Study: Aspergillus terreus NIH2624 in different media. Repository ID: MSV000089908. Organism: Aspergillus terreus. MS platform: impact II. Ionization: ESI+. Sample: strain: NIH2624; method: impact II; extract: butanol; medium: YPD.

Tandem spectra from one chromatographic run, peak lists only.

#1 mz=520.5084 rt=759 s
154.1536:77
170.1488:79
172.1643:71
256.2601:58
266.2813:125
268.2971:435
269.3003:101
280.2611:72
282.2764:999
282.3121:75
283.2798:192
284.2917:156
311.2924:77
347.1754:101
380.3874:69
394.4030:69
396.3823:80
410.3982:72
504.5142:154
517.3717:149
518.3755:53
520.5095:122

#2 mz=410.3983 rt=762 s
128.1375:13
133.0802:20
156.1328:167
157.1371:23
170.1488:46
172.1644:999
173.1677:102
174.1434:121
195.1179:28
214.1749:16
227.1974:11
239.2320:13
256.2602:53
257.2637:12
366.3723:46
367.3743:11
394.3681:19
408.4178:12
410.3986:163

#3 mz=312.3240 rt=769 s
119.0804:46
121.0591:37
121.0953:44
133.0949:71
135.1111:39
137.0895:38
145.0956:58
149.0904:46
151.1063:62
163.1063:38
165.1223:46
169.1172:47
179.1384:79
193.1526:36
247.2021:229
248.2054:60
255.2285:114
256.2614:58
270.2759:58
275.1975:57
293.2093:56
312.3236:999

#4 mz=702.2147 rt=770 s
177.1074:53
223.0596:328
224.0604:64
266.9966:138
281.0491:317
282.0492:89
285.0081:62
297.0805:75
299.0595:96
341.0166:343
342.0170:110
343.0139:68
355.0688:999
356.0691:300
357.0668:197
358.0674:48
359.0272:139
360.0280:47
371.1005:127
429.0886:178
430.0894:71
431.0883:47

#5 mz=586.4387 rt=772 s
124.0806:135
133.0805:223
177.1074:256
195.1187:74
266.2802:62
270.2405:134
279.2293:62
282.2779:76
290.2073:69
298.2718:92
298.3087:95
311.2930:138
318.2391:132
371.2268:233
418.2494:140
474.3142:999
475.3176:287
530.3773:441
531.3803:162
582.5861:134
583.5889:82
586.4389:68

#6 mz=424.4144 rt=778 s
130.1531:27
133.0798:70
161.1031:31
170.0056:50
184.0220:74
184.1656:97
184.2004:42
186.1803:999
186.2167:28
187.1838:115
195.1186:70
198.0387:23
239.1453:42
256.2600:260
257.2654:60
270.2411:25
282.2770:23
309.2758:37
311.2941:25
341.2651:44
421.2379:34
424.4139:100

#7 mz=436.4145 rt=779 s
133.0799:281
154.1173:78
156.1322:47
170.0054:65
177.1078:117
184.0218:81
195.1177:134
198.1806:999
198.2173:56
199.1839:163
200.1960:233
227.1970:72
239.1450:258
240.1494:46
244.2601:106
340.3191:64
352.1774:104
396.3806:55
433.2550:105
433.2860:56
434.2532:49
434.2900:52

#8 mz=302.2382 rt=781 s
135.1105:57
136.1057:51
141.1229:48
155.1014:48
157.9838:50
167.9887:47
212.2327:999
213.2368:134
219.9858:84
254.2446:66
255.2466:48
264.0251:70
282.2765:169
298.2723:60
298.3084:388
298.3457:55
299.1099:69
299.1453:123
299.1794:143
299.2180:58
299.3113:216
300.2872:104

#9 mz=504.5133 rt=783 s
239.2332:64
240.2366:10
256.2603:75
257.2636:12
264.2655:11
266.2813:128
267.2847:23
268.2968:999
269.3004:173
270.3047:13
380.3875:12
394.4033:13
408.4194:13
422.4352:13
436.4512:10
504.5145:37

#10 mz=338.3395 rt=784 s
121.0954:604
125.0907:330
128.1008:189
135.1109:999
139.1064:220
149.1267:860
150.1293:189
153.1225:278
163.1427:445
167.1374:208
169.1168:200
177.1585:338
195.1700:179
220.1267:430
251.2342:209
279.2301:279
296.3285:901
297.2891:216
297.3344:181
321.3146:205
336.2496:255
338.3384:397

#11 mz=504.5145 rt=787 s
239.2332:75
240.2366:12
256.2603:93
257.2638:15
264.2657:21
266.2812:299
267.2847:54
268.2968:999
269.3004:171
270.3047:12
366.3717:13
380.3876:15
394.4033:17
408.4193:17
422.4350:16
436.4509:12
504.5143:85

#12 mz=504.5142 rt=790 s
184.2009:11
239.2333:77
240.2367:13
256.2604:99
257.2637:16
264.2658:31
266.2813:414
267.2849:77
268.2969:999
269.3005:171
270.3049:13
352.3559:11
366.3718:16
380.3878:17
394.4037:21
408.4195:19
422.4352:19
436.4512:14
501.3767:11
504.5146:115

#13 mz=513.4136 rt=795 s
133.0805:50
171.1431:8
177.1070:39
226.2491:20
239.1450:14
244.2614:13
268.2959:15
269.3009:53
270.3047:58
271.3092:17
280.2610:28
283.1735:17
327.1989:25
341.3040:46
342.3068:11
347.1762:18
509.5443:187
510.4602:8
510.5496:57
511.3997:44
511.5502:11
513.4136:999

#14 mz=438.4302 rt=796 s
133.0801:200
158.1480:58
170.0062:59
172.0031:55
177.1071:103
183.9966:52
184.0216:50
195.1172:54
198.1798:165
198.2169:54
200.1961:999
201.1993:104
227.1967:68
239.1456:120
256.2611:104
270.2393:64
339.2038:59
352.1761:121
352.6773:48
396.3815:109
436.4497:56
438.4299:97

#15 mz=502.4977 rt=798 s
239.2331:78
256.2603:95
257.2640:11
264.2657:53
265.2689:11
266.2813:296
267.2848:49
268.2969:999
269.3004:95
352.3556:10
366.3718:15
380.3874:17
394.4034:19
408.4191:19
422.4351:18
436.4512:12

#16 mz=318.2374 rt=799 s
135.1114:156
155.9901:202
170.0069:288
171.0119:155
183.9961:401
185.0298:263
196.0361:185
198.0127:212
210.0508:161
213.0613:250
226.2114:307
228.0475:179
240.0836:170
255.2285:624
269.1287:159
283.1417:182
297.1552:200
298.2703:243
315.1760:649
316.1779:233
316.2088:241
318.2379:999

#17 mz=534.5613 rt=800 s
239.2333:42
254.2806:25
256.2601:44
268.2964:82
269.3004:24
278.2437:19
280.2610:23
282.2761:23
294.3125:24
296.2548:24
296.3284:566
297.3318:145
298.2722:26
311.2926:15
363.7875:28
408.7862:24
422.4354:14
531.3876:493
532.3551:16
532.3911:175
532.5466:23
534.5616:999

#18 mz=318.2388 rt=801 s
141.9741:157
155.9904:370
160.0021:152
170.0061:215
173.0024:171
182.0216:158
183.9977:192
184.0217:152
198.0365:207
199.0450:198
212.0533:208
219.1696:171
226.0705:174
228.0486:156
241.0933:170
255.1109:240
255.2288:694
256.2326:162
310.1797:292
315.1768:657
315.2140:152
318.2372:999

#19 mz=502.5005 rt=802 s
184.2011:11
239.2332:78
256.2603:103
257.2635:13
264.2657:66
265.2689:14
266.2813:361
267.2848:63
268.2970:999
269.3004:100
352.3562:11
366.3715:16
380.3875:21
394.4034:22
408.4197:20
422.4353:22
436.4514:15

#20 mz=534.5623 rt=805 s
239.2327:48
254.2812:24
256.2599:44
268.2969:73
269.3008:13
280.2616:29
282.2753:17
294.3132:16
296.2574:13
296.3285:586
297.3318:150
298.2719:20
298.3367:17
318.7903:15
363.7897:18
408.7867:36
450.4656:14
531.3524:28
531.3873:541
532.3908:204
532.5464:19
534.5617:999

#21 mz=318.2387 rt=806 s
155.9895:196
156.9978:183
171.0141:162
183.9964:321
184.0201:191
185.0303:171
185.9931:197
186.0362:214
198.0394:215
199.0441:233
212.0299:186
213.0605:253
214.0684:251
219.1695:165
226.0457:221
226.0685:164
240.0865:197
251.1605:163
255.2288:697
315.1758:519
316.1779:209
318.2378:999

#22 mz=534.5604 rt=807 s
151.0910:14
239.2323:25
254.2807:16
256.2604:43
266.2817:12
268.2967:77
269.3007:14
278.2441:15
280.2603:38
282.2769:16
296.2570:16
296.3285:577
297.3321:116
298.2711:18
298.3350:12
363.7893:22
408.7890:17
531.3531:23
531.3872:521
532.3911:172
532.5460:19
534.5617:999

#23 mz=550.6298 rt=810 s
133.0806:16
177.1069:19
239.2326:9
256.2606:10
264.2663:8
266.2815:17
268.2969:208
269.3008:35
280.2594:14
310.3073:12
327.1969:10
396.3845:11
429.3175:10
504.5159:18
506.5302:548
507.5334:204
508.5370:33
533.4911:10
546.4070:19
547.3787:50
548.3704:18
550.6296:999

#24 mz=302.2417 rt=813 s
168.1706:56
182.0215:56
186.0388:74
198.0373:74
212.0549:82
212.2333:999
213.2359:165
214.0465:50
226.0696:50
228.0661:56
240.0602:51
240.0893:53
245.2223:59
247.2390:54
252.0872:53
255.1535:57
266.1022:91
298.3081:88
298.3441:75
299.1453:105
299.1810:187
299.3484:72

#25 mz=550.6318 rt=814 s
177.1068:16
239.2336:12
256.2601:10
266.2802:32
268.2972:95
269.3018:17
280.2609:8
327.1974:13
429.3167:11
504.5141:35
505.5172:14
506.5306:270
507.5340:97
508.5372:25
532.9872:8
533.4907:13
533.9921:14
546.4073:29
547.3780:46
548.3850:14
548.6123:8
550.6297:999

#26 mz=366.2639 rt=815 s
151.0909:33
180.0947:10
194.1110:21
222.1056:10
229.0552:10
250.1007:11
252.1171:13
280.1499:15
316.2222:14
317.2246:16
318.2383:151
319.2408:29
320.2539:226
321.2574:48
324.3233:16
334.2342:12
363.1593:12
363.1945:11
363.2263:10
364.2077:46
364.2445:814
366.2599:999

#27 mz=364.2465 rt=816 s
151.0919:21
176.1385:16
194.1107:32
195.1181:17
206.1110:16
220.1272:19
252.1178:18
280.1507:21
316.2224:132
317.2262:18
318.2382:186
319.2418:28
320.2542:290
321.2578:62
360.9755:17
361.1459:280
361.2328:19
361.2806:17
362.1496:57
362.1904:15
362.2287:69
364.2446:999

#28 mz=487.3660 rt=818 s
177.1079:7
210.1065:10
254.2819:6
483.5062:17
484.5076:16
485.2360:10
485.3100:22
485.3465:29
485.3827:25
487.3613:999

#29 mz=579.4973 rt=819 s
122.0904:18
133.0804:36
177.1072:42
185.1482:16
278.2454:21
283.2602:27
284.2637:24
296.2556:24
298.3087:19
311.2947:14
371.2269:28
529.5129:16
534.5623:16
575.4144:489
575.5223:19
576.4171:378
576.5014:14
576.5483:26
577.3759:111
577.4188:114
577.4803:20
579.4976:999

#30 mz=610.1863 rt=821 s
133.0800:63
147.0597:60
221.0804:344
222.0810:93
223.0782:61
239.0918:72
266.9964:282
267.9960:70
281.0485:244
282.0497:58
283.2605:63
285.0080:86
299.0593:95
318.2385:474
355.0687:999
356.0694:320
357.0665:173
400.9838:159
401.9857:59
415.0361:108
606.4275:164
607.4290:74

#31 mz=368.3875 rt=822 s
130.1530:7
173.0063:6
176.1392:11
194.1095:12
200.1964:19
206.1106:7
214.2138:11
220.1270:7
244.1531:14
256.2603:343
257.2638:58
280.1487:10
283.2611:84
284.2639:13
298.3081:7
319.2419:10
320.2547:85
321.2585:11
324.3251:98
325.3287:28
366.2598:6
368.3877:999

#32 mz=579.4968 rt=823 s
122.0906:15
133.0796:29
177.1069:16
195.1171:13
199.1640:21
205.1033:16
283.2600:37
284.2656:11
288.2519:15
292.2329:10
296.2557:14
311.2923:9
371.2262:13
516.4751:9
530.5155:9
575.4141:303
576.4185:264
576.5548:8
577.3788:62
577.4180:58
577.4818:13
579.4971:999

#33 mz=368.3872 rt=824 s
176.1385:19
184.9800:13
194.1089:23
200.1964:13
206.1105:14
244.1525:39
252.1169:12
256.2598:318
257.2634:75
266.9944:13
280.1500:34
283.2606:180
284.2661:15
311.1642:18
320.2544:188
321.2582:33
324.3239:280
325.3268:83
339.1959:31
340.1999:13
366.2607:26
368.3873:999

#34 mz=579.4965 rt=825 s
133.0805:33
177.1073:18
199.1642:11
205.1029:9
227.1950:13
283.2607:24
284.2630:28
288.2492:12
296.2573:9
296.3294:12
298.3067:10
318.2369:24
371.2268:15
429.3174:9
534.5632:12
575.4140:302
576.4181:253
576.5530:12
577.3798:57
577.4189:87
577.5441:10
579.4973:999

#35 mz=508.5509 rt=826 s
239.2331:63
240.2364:12
256.2602:84
257.2635:18
266.2812:116
267.2846:50
268.2969:999
269.3003:191
270.3042:19
380.3878:12
394.4027:11
408.4194:11
422.4351:12
504.5142:26
505.5177:35
506.5298:966
508.5433:215

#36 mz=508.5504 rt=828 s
239.2331:64
240.2365:14
256.2606:85
257.2637:16
266.2814:137
267.2847:55
268.2970:999
269.3005:198
270.3049:18
394.4034:13
408.4191:12
422.4347:12
504.5147:30
505.5182:35
506.5302:975
508.5444:276

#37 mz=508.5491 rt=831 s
239.2332:64
240.2367:15
256.2604:93
257.2637:17
266.2814:143
267.2848:62
268.2971:999
269.3006:187
270.3051:17
380.3875:11
394.4037:13
408.4195:13
422.4355:12
504.5145:33
505.5179:37
506.5303:967
508.5448:365

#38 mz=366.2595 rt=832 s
176.1386:120
192.0951:50
194.1109:156
206.1104:57
220.1261:108
244.1527:142
256.2599:296
280.1490:108
281.1519:50
308.1807:49
311.1640:47
318.2380:300
319.2433:54
320.2540:999
321.2580:195
324.3236:891
325.3268:142
339.1968:45
363.1956:67
363.2664:51
364.2454:210
366.2595:98

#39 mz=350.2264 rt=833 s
180.0948:326
194.1111:478
206.1103:334
210.1046:185
220.1272:437
222.1057:470
232.1272:275
236.1219:955
248.1227:999
250.1372:253
262.1386:307
264.1529:186
276.1526:288
290.1700:327
304.1852:211
307.3082:261
347.1311:304
347.1655:293
347.3300:371
348.2106:307
348.3312:185
350.2292:523

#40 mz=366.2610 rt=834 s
176.1378:132
194.1106:116
206.1112:70
220.1266:74
222.1077:49
244.1524:145
245.1552:56
256.2595:224
257.2652:52
280.1494:185
318.2380:289
319.2426:98
320.2540:999
321.2566:253
322.1971:55
324.3241:748
325.3280:129
334.2354:44
363.1985:83
364.2101:71
364.2447:182
366.2636:79

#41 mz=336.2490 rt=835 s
169.1167:76
170.0059:86
175.1434:82
178.1540:121
194.1102:91
206.1107:454
212.1398:82
220.1266:999
221.1278:90
240.2652:328
241.2676:115
273.2277:85
278.2448:83
292.2216:120
297.2890:78
332.2135:131
332.3286:131
333.1871:290
333.2169:87
333.3134:90
334.2334:267
336.2482:565

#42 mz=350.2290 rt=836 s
194.1102:496
206.1108:405
215.0311:258
222.1057:319
234.1066:342
236.1219:793
248.1219:917
250.1374:239
251.0322:248
253.0302:246
262.1382:327
276.1542:567
290.1691:336
304.1855:438
305.2952:190
307.3086:310
347.1630:250
347.2032:288
347.3294:312
348.2118:348
348.3309:194
350.2285:999

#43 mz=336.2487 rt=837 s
206.1112:262
215.0297:99
215.1231:107
217.0281:100
220.1262:999
221.1290:126
232.0876:107
240.2650:328
241.2676:146
248.1597:77
280.2611:164
292.2223:105
295.2713:74
296.3282:85
332.2194:81
332.3305:77
333.1501:75
333.1851:115
333.2150:93
333.3196:79
334.2342:350
336.2487:253

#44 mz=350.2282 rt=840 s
154.1172:233
194.1094:593
206.1101:254
210.1057:256
215.0308:327
218.0719:333
220.1261:597
222.1064:422
234.1059:402
236.1223:923
241.0350:232
248.1227:999
251.0323:425
276.1551:296
290.1694:253
304.1854:362
307.3085:673
347.1638:427
347.2031:375
347.3314:407
348.2125:358
350.2294:867

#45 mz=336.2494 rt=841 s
129.9817:128
178.1547:99
205.0363:106
206.1109:231
215.0314:102
215.1239:108
220.1262:999
221.1305:111
227.1969:99
232.0883:194
240.2646:353
241.2679:123
278.2452:78
280.2605:226
295.2719:101
297.2866:225
332.3279:137
333.1458:129
333.1867:119
333.2209:97
334.2347:228
336.2495:339

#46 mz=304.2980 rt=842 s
122.0919:30
136.1058:17
150.1223:33
164.1388:17
205.0348:14
212.2330:999
213.2362:156
214.2396:14
215.0320:17
218.0714:31
219.1695:23
227.1953:18
233.0909:13
288.0539:12
288.2279:16
290.2071:19
301.1599:17
301.2147:13
302.1890:23
302.2446:13
302.2827:24
304.2973:221

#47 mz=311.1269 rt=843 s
150.1219:70
154.1171:25
165.1221:26
187.0242:102
189.0228:68
205.0352:533
206.0400:38
207.0332:217
215.0308:999
216.0330:98
217.0294:482
218.0300:39
247.2019:57
255.2290:86
268.2613:87
268.2974:45
274.0612:31
292.0730:41
302.0685:42
309.1363:156
309.3239:39
311.1266:70

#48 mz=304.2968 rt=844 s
150.1228:24
178.1540:15
182.1116:23
196.1080:16
212.2325:999
213.2363:192
215.0311:17
218.0723:39
219.1690:20
220.1255:24
225.1352:19
233.0912:27
240.2281:45
288.1909:18
290.2085:17
301.1217:17
301.1630:17
301.2220:16
302.1644:31
302.1872:24
302.2786:36
304.2981:223

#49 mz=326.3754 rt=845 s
133.0957:10
137.0897:12
139.1066:8
149.1271:13
179.1383:10
184.2009:19
186.2166:188
187.2202:18
215.8858:7
218.0716:14
245.2233:8
260.1197:9
268.2607:9
279.0913:18
280.1410:24
281.1436:8
282.2769:23
282.3122:20
310.3069:14
316.1886:9
324.2051:63
326.3760:999

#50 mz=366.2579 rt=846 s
176.1378:11
194.1105:27
232.0885:23
244.1536:17
280.1493:26
311.2913:11
318.2378:37
320.2540:128
321.2577:25
324.3239:999
325.3274:198
363.1973:11
364.2067:10
364.2441:15
366.2607:14

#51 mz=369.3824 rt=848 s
137.1014:35
176.1376:11
194.1107:23
226.2480:12
232.0882:15
244.1529:19
280.1484:18
283.2607:308
284.2639:53
308.2922:25
311.2913:21
320.2539:113
321.2563:36
322.1985:12
324.3241:999
325.3273:243
326.3307:24
366.2230:11
366.2613:12
369.3846:36

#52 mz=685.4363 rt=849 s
233.1717:139
264.2659:103
265.2493:46
282.2761:240
283.2616:34
283.2786:52
300.2876:88
318.2377:95
336.2485:41
366.2605:41
371.1618:49
495.2677:34
496.2699:87
552.3320:148
553.3365:54
608.3962:86
609.3976:46
648.6295:47
664.4575:42
666.6398:165
667.6442:72
685.4368:999

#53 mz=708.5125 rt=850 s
194.1101:121
233.1724:313
283.2607:267
291.2291:120
318.2377:226
320.2542:71
334.2325:99
336.2487:98
364.2436:146
366.2237:80
366.2603:410
367.2638:89
382.2553:66
495.2666:265
496.2702:176
551.3291:999
552.3331:325
553.3383:75
607.3929:922
608.3960:402
663.4540:369
664.4584:209

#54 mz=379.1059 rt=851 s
137.1015:999
138.1052:86
153.0964:44
155.9894:23
170.0055:22
183.9964:20
184.0216:37
190.0810:103
190.1548:27
194.1103:31
210.1065:27
233.1719:43
254.8647:33
308.1998:22
311.2915:25
332.2183:135
333.2207:32
334.2327:39
335.2007:26
336.2495:65
376.2011:36
377.2117:33

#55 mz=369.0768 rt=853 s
123.0864:37
137.1015:794
138.1051:55
153.0966:106
162.9852:27
176.1377:27
183.9969:32
194.1097:63
224.1216:32
238.2132:32
244.1526:55
256.2606:70
268.2607:57
283.2608:287
284.2641:30
308.2928:66
311.2921:37
320.2539:263
321.2582:73
324.3242:999
325.3279:270
366.2595:33

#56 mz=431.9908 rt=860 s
137.1015:58
221.1353:63
233.1721:999
234.1745:132
269.1500:134
271.1473:58
302.8185:52
336.1900:83
351.1836:57
353.7588:60
385.1475:64
387.1658:60
389.1549:57
390.7253:65
392.8130:140
415.2517:412
416.2574:76
429.3192:156
429.9954:550
430.3235:72
430.3881:66
431.9914:734

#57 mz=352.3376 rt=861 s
127.0870:396
137.1019:529
164.8681:999
168.8622:942
172.8564:736
185.8873:750
190.8679:639
194.1088:835
203.8612:642
205.8574:413
215.8611:396
221.8526:416
230.8877:430
254.8653:908
255.8667:473
258.8590:804
272.8777:753
289.7863:563
295.2719:385
349.1818:787
350.1854:594
350.2257:498

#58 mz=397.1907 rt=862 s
141.9536:214
169.9961:176
184.0130:267
195.1175:375
198.0272:135
233.1724:170
254.0937:153
266.1658:202
275.9892:171
296.2943:154
310.1575:746
311.1604:224
313.1657:517
333.1732:138
335.1890:999
336.1914:240
349.1690:133
353.0160:134
353.1969:161
356.1961:185
393.2954:133
393.9439:138

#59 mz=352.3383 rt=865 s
164.8680:474
172.8585:925
172.9499:374
180.0181:262
187.8740:270
198.8693:274
199.8650:451
200.8601:593
208.9583:253
214.8681:251
224.8309:249
225.0418:258
231.8969:279
232.7659:808
250.7786:267
254.8657:999
258.8586:514
272.8769:355
273.8775:290
299.7836:420
349.1815:393
350.2280:253

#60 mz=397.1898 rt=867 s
141.9522:889
155.9813:503
168.0057:446
169.0141:366
169.9957:906
172.8572:533
175.0007:305
177.9999:396
198.0309:336
210.0758:305
211.8416:293
224.0453:305
226.0620:298
236.8282:318
242.0403:320
261.7905:295
274.7998:366
296.2899:999
297.7835:326
312.2958:300
318.7881:318
393.2078:340
